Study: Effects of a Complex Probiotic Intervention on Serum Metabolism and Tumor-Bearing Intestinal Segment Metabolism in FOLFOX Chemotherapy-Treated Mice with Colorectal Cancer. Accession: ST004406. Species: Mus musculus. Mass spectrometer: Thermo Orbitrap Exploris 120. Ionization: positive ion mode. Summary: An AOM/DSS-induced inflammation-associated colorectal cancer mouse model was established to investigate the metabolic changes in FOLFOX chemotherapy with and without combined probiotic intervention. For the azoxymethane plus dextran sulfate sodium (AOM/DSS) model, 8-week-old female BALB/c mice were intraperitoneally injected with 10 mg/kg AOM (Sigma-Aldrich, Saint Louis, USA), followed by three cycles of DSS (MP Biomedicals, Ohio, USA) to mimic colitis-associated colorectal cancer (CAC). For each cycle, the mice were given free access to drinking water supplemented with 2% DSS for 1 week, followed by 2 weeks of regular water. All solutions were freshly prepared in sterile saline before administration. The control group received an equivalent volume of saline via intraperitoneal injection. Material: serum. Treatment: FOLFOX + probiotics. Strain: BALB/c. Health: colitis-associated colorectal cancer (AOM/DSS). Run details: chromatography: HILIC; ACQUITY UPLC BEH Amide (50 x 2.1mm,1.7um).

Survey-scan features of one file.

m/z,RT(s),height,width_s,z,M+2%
510.356,66,4.7e5,9,-,-
799.578,66,4.0e5,7,1,35
815.548,66,3.9e5,8,1,29
331.205,66,2.8e5,14,-,-
855.636,66,2.8e5,10,1,-
614.484,66,2.7e5,44,-,-
416.301,66,2.3e5,5,-,-
871.609,66,2.1e5,7,-,-
92.629,66,1.6e5,9,-,-
819.642,66,1.6e5,16,-,-
317.211,66,1.6e5,8,-,-
839.698,66,1.5e5,15,-,-
600.469,66,1.4e5,25,-,-
282.279,66,1.1e5,9,-,-
300.144,66,9.4e4,5,-,-
690.562,66,8.6e4,6,-,-
835.666,67,2.3e6,13,1,21
831.635,67,2.1e6,7,1,-
324.059,67,2.0e6,3,1,-
308.085,67,1.1e6,4,-,-
827.606,67,7.0e5,9,1,-
554.324,67,6.1e5,9,1,-
843.577,67,5.6e5,9,1,-
821.654,67,4.4e5,14,1,-
86.399,67,4.3e5,10,-,-
484.436,67,3.5e5,12,1,-
204.086,67,3.2e5,6,-,-
162.066,67,2.9e5,19,-,-
596.343,67,2.1e5,15,-,-
165.066,67,2.0e5,11,-,-
300.035,67,1.8e5,5,-,-
530.324,67,1.7e5,7,-,-
409.199,67,1.6e5,7,-,-
806.532,67,1.4e5,6,-,-
243.098,67,1.4e5,4,-,-
851.638,67,1.2e5,7,-,-
127.098,68,4.1e5,17,-,-
361.201,68,2.3e5,6,-,-
86.511,68,2.0e5,10,-,-
337.143,68,1.7e5,29,-,-
522.357,68,1.7e5,29,-,-
496.339,68,1.6e5,7,-,-
841.716,68,1.6e5,8,-,-
498.451,68,1.4e5,10,-,-
284.222,68,1.4e5,8,-,-
231.088,68,9.8e4,14,-,-
89.738,68,1.8e6,10,-,-
89.962,68,1.8e6,9,-,-
112.050,68,1.6e6,5,-,-
90.073,68,8.7e5,12,-,-
335.222,68,3.1e5,9,-,-
210.133,68,2.6e5,5,-,-
339.134,68,1.9e5,17,-,-
113.046,68,1.9e5,27,-,-
823.667,68,1.9e5,13,-,-
80.948,68,1.7e5,17,-,-
90.185,68,1.6e5,8,-,-
511.359,68,1.5e5,9,-,-
808.740,68,1.5e5,9,-,-
90.410,68,1.4e5,11,-,-
817.706,68,1.4e5,5,-,-
454.293,68,1.2e5,8,-,-
118.068,68,9.8e4,21,-,-
113.034,69,1.2e6,5,-,-
79.008,69,7.5e5,2,-,-
737.990,69,7.0e5,16,-,-
218.139,69,6.8e5,5,-,-
743.096,69,5.7e5,11,-,-
716.025,69,4.9e5,18,-,-
112.896,69,4.1e5,7,-,-
245.077,69,3.2e5,4,-,-
722.017,69,2.9e5,20,-,-
737.103,69,2.9e5,13,-,-
203.081,69,2.7e5,27,-,-
96.922,69,2.5e5,13,-,-
220.108,69,2.4e5,35,-,-
341.009,69,2.4e5,17,-,-
628.499,69,2.2e5,43,-,-
362.974,69,2.1e5,13,-,-
368.078,69,2.0e5,10,-,-
156.984,69,1.8e5,9,-,-
183.996,69,1.8e5,19,-,-
181.999,69,1.7e5,19,-,-
827.704,69,1.5e5,10,-,-
114.893,69,1.2e5,7,-,-
644.495,69,9.2e4,22,-,-
733.997,70,1.5e6,13,-,-
732.000,70,1.3e6,13,-,-
735.994,70,1.2e6,11,-,-
741.099,70,6.3e5,11,-,-
730.003,70,6.2e5,12,-,-
739.101,70,5.4e5,11,-,-
358.980,70,5.4e5,12,-,-
718.022,70,5.2e5,21,-,-
343.006,70,5.0e5,14,-,-
290.002,70,2.5e5,17,-,-
728.005,70,1.9e5,15,-,-
347.000,70,1.8e5,19,-,-
364.084,70,1.7e5,9,-,-
288.005,70,1.6e5,17,-,-
